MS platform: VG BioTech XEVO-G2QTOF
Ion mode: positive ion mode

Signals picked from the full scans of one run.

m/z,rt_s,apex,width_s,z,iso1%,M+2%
130.966,462,1.4e2,3,-,-,-
213.180,462,1.2e2,3,-,-,-
172.175,462,1.6e2,3,-,-,-
345.601,463,3.5e2,3,-,-,-
172.169,463,3.0e2,3,-,-,-
552.217,463,3.1e2,6,-,-,-
1059.339,463,1.3e2,3,-,-,-
148.061,463,1.1e2,3,-,-,-
552.226,463,4.1e2,5,-,-,-
308.113,463,4.0e2,4,-,-,-
316.103,463,3.6e2,4,-,-,-
199.169,463,2.3e2,3,-,-,-
346.600,463,1.5e2,3,-,-,-
1022.371,464,3.2e2,2,-,-,-
303.575,464,1.6e2,3,-,-,-
305.084,464,1.2e2,2,-,-,-
306.077,464,1.1e2,3,-,-,-
326.090,464,4.3e2,7,-,-,-
550.157,464,3.3e2,3,-,-,-
169.975,464,1.6e2,9,-,-,-
102.035,464,1.3e2,8,-,-,-
316.600,465,1.8e2,3,-,-,-
324.588,465,1.3e2,4,-,-,-
188.960,465,1.2e2,5,-,-,-
111.523,465,2.9e2,4,-,-,-
449.109,465,1.7e2,4,-,-,-
153.129,465,1.7e2,4,-,-,-
94.046,465,1.5e2,3,-,-,-
269.209,466,1.8e2,3,-,-,-
128.951,466,1.3e2,3,-,-,-
158.966,467,2.9e2,4,-,-,-
110.022,467,2.4e2,4,-,-,-
149.931,467,1.5e2,6,-,-,-
224.165,467,1.3e2,4,-,-,-
190.960,468,1.5e2,5,-,-,-
213.183,468,1.3e2,10,-,-,-
186.982,468,1.3e2,6,-,-,-
181.159,469,1.9e2,5,-,-,-
182.964,469,1.4e2,4,-,-,-
163.150,469,1.1e2,6,-,-,-
251.203,469,1.8e2,3,-,-,-
295.223,469,1.4e2,4,-,-,-
253.219,469,1.2e2,3,-,-,-
163.035,470,2.1e2,1,-,-,-
112.518,470,1.7e2,2,-,-,-
199.169,470,2.5e2,2,-,-,-
91.503,470,1.8e2,2,-,-,-
186.979,470,1.8e2,3,-,-,-
156.988,470,1.5e2,2,-,-,-
163.143,470,1.2e2,2,-,-,-
130.967,471,1.5e2,5,-,-,-
128.953,471,1.3e2,2,-,-,-
195.995,471,1.3e2,2,-,-,-
90.506,471,4.0e2,4,-,-,-
158.964,471,2.4e2,3,-,-,-
449.114,471,1.8e2,4,-,-,-
113.017,471,2.2e2,1,-,-,-
147.928,471,1.6e2,1,-,-,-
223.992,471,1.5e2,2,-,-,-
94.045,471,1.4e2,2,-,-,-
188.958,472,1.6e2,3,-,-,-
153.129,472,1.4e2,2,-,-,-
269.215,472,3.3e2,2,-,-,-
154.989,473,1.4e2,1,-,-,-
281.245,473,2.3e2,3,-,-,-
139.988,473,3.9e2,7,-,-,-
141.983,473,1.6e2,4,-,-,-
511.196,473,1.2e2,1,-,-,-
186.980,473,2.3e2,1,-,-,-
153.131,473,1.6e2,2,-,-,-
251.198,473,1.4e2,1,-,-,-
163.039,474,3.2e2,7,-,-,-
156.990,474,1.9e2,2,-,-,-
141.985,474,1.1e2,2,-,-,-
140.996,474,1.9e2,3,-,-,-
131.534,474,1.5e2,3,-,-,-
449.107,474,2.0e2,2,-,-,-
149.932,474,1.1e2,6,-,-,-
171.149,474,1.6e2,9,-,-,-
188.958,474,1.4e2,2,-,-,-
281.247,475,2.3e2,3,-,-,-
227.206,476,1.2e2,2,-,-,-
110.021,476,2.6e2,4,-,-,-
186.984,476,1.9e2,5,-,-,-
110.018,476,1.7e2,3,-,-,-
147.929,476,1.3e2,6,-,-,-
113.016,478,1.9e2,4,-,-,-
169.976,478,1.7e2,3,-,-,-
190.959,478,1.7e2,3,-,-,-
213.188,478,1.5e2,3,-,-,-
511.199,478,1.5e2,3,1,28,-
112.517,478,1.7e2,6,-,-,-
224.161,478,1.4e2,3,-,-,-
163.034,478,1.4e2,3,-,-,-
190.955,479,1.4e2,5,-,-,-
227.201,479,1.2e2,2,-,-,-
160.098,479,1.3e2,4,-,-,-
295.226,479,2.0e2,3,-,-,-
90.509,479,1.5e2,3,-,-,-
211.169,479,1.1e2,1,-,-,-
188.959,479,1.6e2,3,-,-,-
449.109,479,2.6e2,6,-,-,-
102.034,479,2.0e2,2,-,-,-
153.127,479,1.7e2,5,-,-,-
251.202,479,1.3e2,6,-,-,-
130.048,480,1.5e2,1,-,-,-
140.995,480,1.3e2,4,-,-,-
128.952,480,1.2e2,5,-,-,-
156.987,480,1.3e2,2,-,-,-
281.242,480,1.8e2,1,-,-,-
102.031,480,1.3e2,2,-,-,-
130.966,480,1.2e2,2,-,-,-
163.038,480,2.8e2,2,-,-,-
139.982,480,1.2e2,2,-,-,-
113.017,481,2.7e2,2,-,-,-
110.019,481,3.1e2,2,-,-,-
199.169,481,2.0e2,2,-,-,-
126.973,481,1.4e2,1,-,-,-
130.054,481,1.3e2,1,-,-,-
91.502,481,2.1e2,1,-,-,-
158.004,481,1.1e2,1,-,-,-
112.519,481,2.3e2,5,-,-,-
139.987,482,3.3e2,5,-,-,-
188.952,482,1.2e2,2,-,-,-
130.966,482,1.2e2,7,-,-,-
297.239,482,1.1e2,2,-,-,-
156.992,482,2.4e2,2,-,-,-
281.253,482,2.4e2,4,-,-,-
269.210,482,1.3e2,2,-,-,-
139.990,483,3.0e2,3,-,-,-
90.502,483,3.0e2,2,-,-,-
182.985,483,1.2e2,1,-,-,-
227.202,483,1.1e2,2,-,-,-
295.223,483,1.5e2,2,-,-,-
91.506,483,1.5e2,2,-,-,-
213.186,483,1.3e2,1,-,-,-
199.170,484,2.3e2,1,-,-,-
156.990,484,2.1e2,2,-,-,-
293.214,484,1.7e2,2,-,-,-
130.048,484,1.4e2,2,-,-,-
171.145,484,1.3e2,3,-,-,-
147.931,484,1.3e2,5,-,-,-
149.930,484,1.2e2,5,-,-,-
160.094,484,1.2e2,1,-,-,-
128.951,485,1.2e2,2,-,-,-
141.983,485,1.4e2,2,-,-,-
148.063,485,1.2e2,1,-,-,-
295.227,486,1.6e2,4,-,-,-
153.130,486,1.5e2,5,-,-,-
223.989,486,1.4e2,6,-,-,-
129.128,486,2.1e2,4,-,-,-
284.914,486,1.5e2,3,-,-,-
140.995,486,1.4e2,4,-,-,-
131.534,486,1.4e2,4,-,-,-
165.981,486,1.5e2,4,-,-,-
182.964,487,1.8e2,3,-,-,-
279.230,487,1.5e2,3,-,-,-
91.501,488,2.3e2,3,-,-,-
110.018,488,2.1e2,3,-,-,-
102.034,488,1.8e2,7,-,-,-
295.229,488,1.2e2,3,-,-,-
139.989,488,2.9e2,3,-,-,-
112.520,488,1.7e2,3,-,-,-
130.049,488,1.3e2,4,-,-,-
158.004,489,1.4e2,2,-,-,-
227.199,489,1.7e2,1,-,-,-
102.030,489,1.6e2,3,-,-,-
449.102,489,1.5e2,1,-,-,-
111.521,489,3.8e2,6,-,-,-
186.978,489,1.9e2,3,-,-,-
297.240,489,1.4e2,4,-,-,-
153.129,489,1.3e2,1,-,-,-
91.503,489,1.6e2,6,-,-,-
169.976,490,1.8e2,1,-,-,-
251.198,490,1.5e2,2,-,-,-
297.235,490,1.5e2,2,-,-,-
148.061,490,1.5e2,2,-,-,-
156.989,490,1.3e2,8,-,-,-
269.212,490,1.7e2,3,-,-,-
158.001,490,1.3e2,4,-,-,-
154.994,490,1.3e2,1,-,-,-
171.150,490,1.1e2,5,-,-,-
281.253,491,2.4e2,2,-,-,-
449.109,491,2.2e2,3,-,-,-
163.036,491,2.1e2,4,-,-,-
186.984,491,2.0e2,2,-,-,-
149.929,491,1.5e2,4,-,-,-
182.961,491,1.2e2,2,-,-,-
147.931,491,2.1e2,2,-,-,-
297.244,491,2.1e2,5,-,-,-
111.515,491,1.3e2,1,-,-,-
188.958,491,1.1e2,2,-,-,-
126.975,491,1.7e2,2,-,-,-
90.510,492,1.1e2,3,-,-,-
279.229,492,2.0e2,3,-,-,-
295.229,492,1.8e2,3,-,-,-
163.039,492,2.9e2,4,-,-,-
110.019,492,2.6e2,4,-,-,-
153.125,492,1.4e2,3,-,-,-
131.534,492,1.1e2,3,-,-,-
